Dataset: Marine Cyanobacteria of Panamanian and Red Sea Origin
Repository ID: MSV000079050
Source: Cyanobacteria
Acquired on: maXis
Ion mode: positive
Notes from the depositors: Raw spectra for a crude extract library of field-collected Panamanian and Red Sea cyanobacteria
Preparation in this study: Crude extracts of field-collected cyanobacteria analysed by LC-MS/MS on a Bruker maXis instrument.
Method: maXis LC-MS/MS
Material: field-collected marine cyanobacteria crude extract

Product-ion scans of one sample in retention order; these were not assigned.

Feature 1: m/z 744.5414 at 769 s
709.381/100 744.540/37 742.525/20 693.351/10 632.414/6 311.260/5 653.326/5 406.334/5 710.386/5 741.654/5

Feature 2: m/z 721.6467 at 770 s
721.644/100 380.317/26 361.031/17 719.537/17 371.105/16 372.101/16 373.097/14 472.366/14 239.078/13 719.618/13 447.121/13 431.089/12 719.485/12 237.078/11 374.103/11 352.284/10 355.067/10 267.000/9 240.079/9 356.076/9 236.151/9 489.382/9

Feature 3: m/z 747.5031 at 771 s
709.382/100 710.386/34 711.381/26 747.503/10 251.090/4

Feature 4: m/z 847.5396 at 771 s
847.535/100 432.229/80 433.230/21 844.612/21 843.605/14 406.217/14 845.562/13 829.529/13 414.216/13 830.528/11 845.613/11 787.505/9 584.489/9 567.302/8 805.526/7 511.274/7 788.510/6 554.293/6 371.102/5 843.159/5 434.233/5 389.670/5

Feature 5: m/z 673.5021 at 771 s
673.500/100 670.581/15 417.266/11 439.270/9 671.501/9 671.575/9 163.039/8 123.117/8 670.512/8 419.275/7 450.208/6 253.082/6 235.064/5 420.269/5 356.084/4 418.267/4 657.460/4

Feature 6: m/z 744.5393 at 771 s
709.380/100 251.092/59 744.536/37 742.526/32 205.087/17 687.485/14 575.362/12 269.100/11 635.375/10 233.079/9 693.348/8 632.413/7 631.402/7 630.396/7 223.097/6 463.231/6 406.335/6 576.346/6 187.079/5 252.098/5 740.639/5 189.093/5

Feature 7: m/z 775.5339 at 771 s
775.533/100 773.590/12 663.409/12 533.281/9 146.117/9 516.392/8 495.288/8 771.623/7 252.148/6 500.375/6 664.412/6 665.410/5 299.066/5 629.301/5 633.905/5 438.351/5 275.126/5 675.516/5 772.562/5 128.112/4 303.265/4 515.378/4

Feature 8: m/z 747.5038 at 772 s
709.382/100 710.385/36 747.502/28 711.381/27 251.092/16

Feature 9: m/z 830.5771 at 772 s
830.573/100 770.553/14 828.561/14 277.110/11 295.117/11 334.165/9 306.171/8 772.565/6 316.157/5 718.443/5 719.461/5 658.425/5 231.098/5 710.536/5 260.165/4 771.552/4 337.129/4 288.162/4 827.628/4 352.172/4 270.152/4 242.149/4

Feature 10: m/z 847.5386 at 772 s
847.536/100 432.229/62 844.612/21 829.522/16 844.150/16 433.230/15 845.600/11 414.219/11 845.152/10 787.526/10 830.524/9 285.158/9 843.608/9 445.110/9 434.233/8 415.213/7 480.375/7 371.108/6 788.507/6 805.516/6 359.021/6 584.481/6

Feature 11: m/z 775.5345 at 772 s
775.534/100 495.292/24 663.415/10 516.391/9 773.494/6 773.616/6 773.558/6 498.376/6 243.091/5 772.691/5 664.420/5 454.397/5 436.379/5 406.333/5 522.315/5 773.343/5 649.451/5 146.116/4 252.149/4 521.305/4 551.290/4 772.588/4

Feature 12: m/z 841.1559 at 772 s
841.154/100 432.229/9 414.209/8 838.582/8 118.125/8 149.042/7 837.545/7 838.217/7 122.096/7 217.108/7 323.165/6 783.587/6 784.579/6 776.537/6 223.062/6 301.059/6 775.541/6 403.005/5 185.058/5 839.513/5 557.483/5 277.158/5

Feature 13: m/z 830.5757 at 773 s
830.575/100 334.168/22 295.119/21 828.562/18 770.549/16 277.108/11 288.158/8 352.175/8 332.147/8 658.427/8 771.555/7 335.168/7 718.449/7 719.470/7 316.152/6 827.632/6 260.167/6 270.143/5 772.565/5 328.159/5 350.155/5 551.266/4

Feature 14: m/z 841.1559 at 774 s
841.157/100 837.560/16 839.185/11 837.734/10 601.416/9 838.554/8 838.196/8 837.203/7 207.029/7 804.164/7 731.493/7 373.095/6 539.265/6 776.546/6 838.644/6 287.098/5 356.125/5 696.766/5 545.527/5 221.223/5 838.713/5 212.090/5

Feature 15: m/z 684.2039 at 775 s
684.203/100 682.565/70 429.089/51 355.070/44 360.026/42 299.061/38 359.029/36 225.045/36 239.094/32 236.149/29 361.030/28 430.090/27 149.047/27 341.020/26 281.050/25 147.069/24 285.015/23 356.067/22 472.362/21 446.349/19 221.087/19 207.030/18

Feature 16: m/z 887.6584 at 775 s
887.656/100 609.267/51 884.578/29 608.265/29 591.259/27 610.274/23 612.256/22 885.555/21 871.572/20 575.267/20 883.584/19 595.331/18 775.537/18 611.256/17 551.241/17 547.219/16 593.324/14 869.556/14 885.690/13 593.274/13 515.243/13 459.208/13

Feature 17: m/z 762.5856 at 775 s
762.585/100 500.393/53 236.149/25 759.577/25 650.471/24 502.402/20 760.568/19 426.219/14 758.574/11 709.387/11 759.518/10 481.324/10 252.152/10 651.455/10 224.091/9 252.238/9 315.146/9 548.391/9 702.523/9 501.395/9 538.356/8 362.200/8

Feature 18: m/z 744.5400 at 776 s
251.092/100 744.536/73 269.102/62 709.379/34 233.081/31 687.478/30 205.085/20 575.355/19 684.515/18 308.149/16 742.522/14 223.095/13 515.334/12 187.075/11 688.483/11 270.104/10 572.389/10 635.376/10 632.411/10 290.138/9 463.227/9 685.516/9

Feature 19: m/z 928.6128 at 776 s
928.611/100 609.267/39 549.249/21 651.281/20 608.261/17 652.288/16 372.179/15 610.272/14 390.192/13 887.568/12 344.185/11 326.174/10 868.588/9 888.560/8 926.657/8 869.587/8 298.181/7 611.279/6 756.454/6 355.167/6 591.262/6 550.252/6

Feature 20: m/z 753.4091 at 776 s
709.378/100 711.380/72 710.383/54 712.381/44 713.380/8 749.512/7 695.340/6 694.351/5 693.351/4 750.515/4

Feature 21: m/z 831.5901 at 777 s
831.593/100 829.596/53 295.115/20 828.559/13 277.104/11 719.466/9 607.326/8 551.263/8 770.561/7 259.097/6 270.151/6 281.055/6 334.164/6 720.470/6 299.069/5 535.273/5 659.429/5 536.268/5 478.321/5 285.008/4 317.156/4 721.492/4

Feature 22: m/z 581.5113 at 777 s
581.510/100 578.454/18 296.290/14 579.435/9 579.573/8 549.512/8 532.515/8 563.490/8 579.355/7 310.308/6 213.130/5 146.116/5 531.511/5 577.490/5 579.484/5

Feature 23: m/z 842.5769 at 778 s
842.574/100 346.163/31 782.557/16 300.160/11 318.170/10 783.558/8 328.155/7 347.166/7 364.179/7 840.639/6 272.163/5 199.080/5 284.161/5 840.208/4 403.216/4 343.189/4 498.370/4 722.540/4 254.150/4 282.147/4 558.308/4 365.179/3

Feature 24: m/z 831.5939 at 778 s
831.596/100 829.598/73 295.118/24 828.565/22 334.163/17 277.107/13 719.467/11 352.175/10 418.991/10 249.115/9 770.552/8 391.287/8 658.445/8 149.048/7 721.480/7 773.520/7 579.109/7 608.364/7 587.388/6 768.523/6 335.165/6 289.168/6

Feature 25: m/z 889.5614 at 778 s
611.253/100 887.657/81 889.563/78 887.565/72 609.267/37 593.275/36 610.273/35 612.255/34 551.227/34 575.267/32 592.268/28 547.263/25 552.234/17 886.549/17 576.269/16 608.258/15 552.254/14 533.253/14 776.539/14 870.565/14 594.279/11 550.251/11

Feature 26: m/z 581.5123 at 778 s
581.512/100 578.442/14 579.450/9 146.116/8 531.503/7 579.577/7 579.406/7 296.300/7 537.538/6 181.062/6 288.104/5 490.364/5 122.090/4 283.282/4 310.312/4 313.328/4 294.312/4 309.328/4 239.155/4

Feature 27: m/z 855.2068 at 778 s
855.207/100 356.073/30 503.244/25 373.099/21 853.649/20 371.103/18 445.117/18 355.068/17 447.120/15 223.065/14 853.526/13 372.099/12 852.632/12 287.001/11 851.575/11 448.122/11 851.633/10 357.068/10 359.030/10 360.030/9 504.246/9 299.073/9

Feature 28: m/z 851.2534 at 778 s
355.070/100 371.101/53 223.061/30 445.117/29 848.563/25 359.030/22 281.051/21 372.104/20 849.566/19 285.008/18 847.548/18 356.072/17 297.078/17 429.089/16 357.071/15 361.028/13 299.062/12 851.243/12 167.058/12 341.016/12 447.119/11 519.130/11

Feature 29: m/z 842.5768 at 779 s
842.578/100 346.166/33 782.553/20 318.172/17 300.158/13 783.558/10 670.431/9 328.155/8 364.174/7 347.167/6 730.448/5 282.150/5 839.621/5 671.439/4 610.403/4 722.531/4 365.174/3 272.165/3 273.147/3 319.170/3 785.558/2 329.164/2

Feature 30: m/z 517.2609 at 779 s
517.261/100 488.221/18 489.228/15 515.358/14 461.262/7 515.441/6 473.200/6 485.230/5 490.226/5 503.250/4 366.346/4 514.425/4 173.136/4 435.990/4 487.215/4 122.101/4 471.240/4 479.352/3 502.241/3 499.261/3 446.230/3 472.350/3

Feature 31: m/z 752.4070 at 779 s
709.380/100 711.380/61 710.382/60 712.383/25 748.506/15 749.517/14 713.383/10 251.096/8 750.531/8 252.147/7 693.347/7 694.352/6 516.393/5 748.659/5 749.662/5 488.394/4

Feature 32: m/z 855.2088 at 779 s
855.208/100 357.068/21 355.069/19 853.651/17 503.246/16 372.105/16 356.074/15 371.105/14 281.050/12 361.026/12 373.095/11 359.026/8 374.101/8 301.060/8 431.085/7 579.122/7 817.223/7 853.243/7 504.252/7 299.060/7 343.015/7 851.755/7

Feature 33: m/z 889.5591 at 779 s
889.560/100 887.568/80 611.251/75 887.658/47 593.274/44 551.230/43 610.247/30 575.270/28 885.548/27 612.254/26 533.255/25 609.268/25 886.555/21 592.269/19 608.260/18 594.278/15 547.264/13 553.240/13 534.254/12 591.261/12 775.532/11 531.243/11

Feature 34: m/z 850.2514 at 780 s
355.071/100 371.103/50 850.254/39 299.062/35 445.120/33 356.074/31 429.087/27 359.029/27 223.063/25 847.555/23 372.102/23 848.557/23 816.214/21 285.011/21 281.051/21 430.091/16 847.726/15 341.018/15 360.029/14 373.097/14 357.072/13 817.210/12

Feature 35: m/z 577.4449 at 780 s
574.521/100 577.443/98 575.516/56 575.417/40 195.124/36 575.445/26 295.186/18 339.344/16 516.420/16 574.462/16 111.120/15 369.390/13 378.338/13 128.106/13 146.117/11 253.128/11 532.038/10 574.431/10 377.322/9 355.365/9

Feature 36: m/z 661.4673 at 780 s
661.465/100 225.077/20 549.339/17 437.216/9 601.442/7 377.193/6 489.317/6 550.341/5 226.080/5 179.072/5 207.066/4 658.496/3 197.082/3 659.505/3 490.320/2 151.076/2 133.064/2 438.213/2 419.199/1 219.136/1 361.231/1 602.444/1

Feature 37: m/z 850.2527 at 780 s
355.069/100 371.102/86 445.121/48 285.010/34 359.027/33 299.060/33 356.070/29 281.051/28 372.104/28 223.064/25 341.018/22 850.247/20 357.066/19 446.117/19 360.027/19 519.139/18 266.999/17 373.096/17 447.115/13 149.045/13 817.206/12 300.061/11

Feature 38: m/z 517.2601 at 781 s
517.263/100 515.353/35 488.220/16 502.230/10 515.449/9 122.095/9 514.413/8 489.224/8 490.263/7 461.267/7 447.230/5 460.237/5

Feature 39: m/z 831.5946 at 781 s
831.590/100 829.576/29 277.106/24 295.117/20 719.469/19 259.098/17 267.086/14 296.120/13 770.547/11 602.389/10 231.107/10 704.465/10 260.165/9 828.556/9 775.535/9 828.724/9 755.631/9 827.413/8 827.636/7 286.146/7 285.008/7 656.408/7

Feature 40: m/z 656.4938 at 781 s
225.076/100 656.485/96 549.336/75 179.070/35 544.361/34 601.439/33 546.372/31 467.336/31 489.318/30 377.194/29 437.216/28 434.247/20 207.064/17 654.603/15 355.212/14 433.239/14 545.367/13 161.059/13 189.053/13 307.076/12 197.080/12 419.197/11

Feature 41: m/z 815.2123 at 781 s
355.070/100 356.070/38 281.052/36 357.065/34 299.062/29 221.086/29 149.045/25 503.105/24 225.044/23 359.029/22 341.015/20 285.010/18 239.094/18 813.636/15 429.087/14 167.054/14 147.064/14 295.100/14 706.525/13 344.975/13 430.086/12 373.078/12

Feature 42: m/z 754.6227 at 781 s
711.380/100 754.620/60 710.383/47 712.377/45 709.375/35 751.526/28 752.650/23 750.525/19 752.532/19 710.459/15 713.388/14 252.141/13 695.344/13 488.395/11 502.397/11 517.391/11 545.257/10 498.381/10 751.683/10 647.435/9 751.621/9 644.418/8

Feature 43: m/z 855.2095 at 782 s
855.207/100 355.071/18 356.071/13 357.068/12 373.100/10 372.102/8 299.063/8 371.102/8 446.119/7 266.997/7 285.010/6 361.028/6 359.029/6 300.062/5 301.060/5 223.063/5 360.030/5 341.019/5 281.052/5 447.120/4 445.120/4 358.067/4

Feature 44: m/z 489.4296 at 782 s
489.428/100 487.360/12 447.357/11 487.400/9 429.312/7 451.337/7 381.266/5 448.369/5

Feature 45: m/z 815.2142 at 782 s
355.070/100 299.062/34 356.071/34 281.048/30 239.096/24 429.093/23 285.011/22 149.045/21 430.083/19 503.109/19 300.064/18 301.058/17 359.023/17 357.067/17 661.456/16 221.085/15 813.660/15 504.113/13 167.056/12 415.037/12 225.041/12 578.121/11

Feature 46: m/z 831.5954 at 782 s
831.593/100 829.590/37 277.110/15 661.478/11 295.117/10 296.124/9 352.168/8 249.109/8 720.476/8 662.462/8 828.549/8 719.478/7 828.418/7 281.182/7 436.425/7 342.325/7 496.370/7 828.622/7 168.063/6 745.557/6 346.171/6 549.350/6

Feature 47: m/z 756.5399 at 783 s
756.542/100 320.151/27 754.620/13 302.138/12 584.392/9 644.416/9 697.523/8 256.132/8 292.156/7 122.097/7 274.144/6 585.399/6 753.643/6 645.408/6 246.150/5 696.515/5 753.575/5 472.265/5 473.280/4 252.145/4 236.150/4 313.269/4

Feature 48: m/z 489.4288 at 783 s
489.430/100 487.358/7 149.129/6 447.362/5 486.430/5 269.141/4 62.014/4 381.267/4 486.349/3 487.249/3

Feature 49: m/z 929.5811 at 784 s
929.582/100 609.272/51 926.672/43 651.281/42 610.268/33 549.256/27 591.264/25 372.177/22 888.574/19 608.268/18 652.291/18 607.248/17 650.280/17 563.366/16 887.564/15 925.633/13 535.297/12 391.199/11 323.113/11 925.680/11 818.508/11 873.649/10

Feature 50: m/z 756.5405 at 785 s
756.538/100 320.150/30 696.518/15 584.394/11 644.413/11 697.521/8 302.140/7 321.154/7 256.134/5 246.147/5 472.267/5 585.396/5 754.620/4 274.144/4 292.154/4 228.137/4 317.173/4 645.415/3 303.145/3 118.123/3 532.287/3 753.610/2

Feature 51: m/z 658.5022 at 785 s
658.502/100 225.077/85 489.319/30 601.445/27 207.065/26 546.375/23 377.194/20 179.070/19 549.339/16 161.061/13 437.216/13 226.078/11 490.322/10 434.252/10 656.487/9 547.381/8 602.448/8 189.054/7 355.210/7 197.082/6 467.338/6 243.087/6

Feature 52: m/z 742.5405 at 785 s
742.547/100 740.638/38 740.568/23 738.622/23 739.634/19 575.428/18 236.149/18 683.511/17 488.402/16 475.416/16 739.544/15 570.371/14 684.511/13 571.378/13 687.475/12 739.577/12 472.390/11 406.335/11 502.418/11 475.371/10 575.355/10 589.376/10

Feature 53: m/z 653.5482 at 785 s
225.076/100 546.376/76 467.335/70 355.212/67 653.547/61 161.060/44 179.070/43 651.446/42 544.358/36 243.102/34 394.256/34 282.277/33 282.137/31 432.242/30 651.288/29 264.124/28 177.089/27 651.375/27 434.251/26 468.339/26 207.064/25 270.242/24

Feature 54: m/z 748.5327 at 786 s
748.527/100 709.378/47 562.409/27 406.331/23 320.152/21 710.383/21 746.590/20 711.381/17 745.571/16 500.402/16 745.559/15 688.508/14 292.152/13 214.156/13 450.278/13 554.390/13 321.146/12 233.081/12 446.317/11 182.074/11 228.084/10 689.506/10

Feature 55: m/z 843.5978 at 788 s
843.601/100 346.166/37 783.585/24 784.581/16 347.165/12 782.541/12 611.388/11 585.494/10 282.147/10 841.728/10 559.343/10 300.156/9 841.608/9 305.141/9 587.448/8 283.152/7 303.211/7 567.290/7 503.236/7 345.179/7 584.491/7 498.378/7

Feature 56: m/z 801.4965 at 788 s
801.490/100 512.213/16 799.487/15 593.275/15 742.481/15 627.331/14 798.475/13 798.630/12 146.116/11 797.598/11 741.480/10 563.447/9 799.663/9 628.941/9 533.254/8 799.594/7 236.146/6 769.441/5 635.540/5 402.100/5 592.258/5 739.461/5

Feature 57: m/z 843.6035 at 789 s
843.602/100 761.594/19 784.583/18 783.582/13 346.177/12 670.436/11 841.594/11 300.157/11 584.482/11 841.656/11 498.381/9 782.581/9 235.033/9 219.160/8 839.661/8 407.284/8 840.585/8 190.816/8 785.596/8 732.485/8 722.521/7 766.768/7

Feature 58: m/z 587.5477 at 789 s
587.548/100 566.556/18 585.476/13 584.501/13 303.231/12 495.281/11 585.568/10 583.467/10 303.167/9 98.060/9 585.406/8 137.137/8 131.094/8 584.558/8 568.555/6

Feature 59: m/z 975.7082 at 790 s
975.711/100 973.697/27 860.626/26 317.216/23 434.288/19 859.624/18 743.549/13 277.218/13 551.389/12 611.262/12 857.615/12 549.373/12 858.620/10 427.347/9 862.638/9 521.281/9 296.787/9 744.545/9 237.087/9 425.321/8 552.423/8 610.265/8

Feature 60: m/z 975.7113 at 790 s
975.710/100 859.628/26 551.382/20 860.636/18 549.377/17 550.384/17 973.700/17 743.541/14 552.397/11 861.646/10 433.298/9 277.218/9 973.302/9 448.322/8 428.329/7 434.301/7 317.205/7 335.902/7 861.573/6 418.779/6 447.310/6 209.148/5
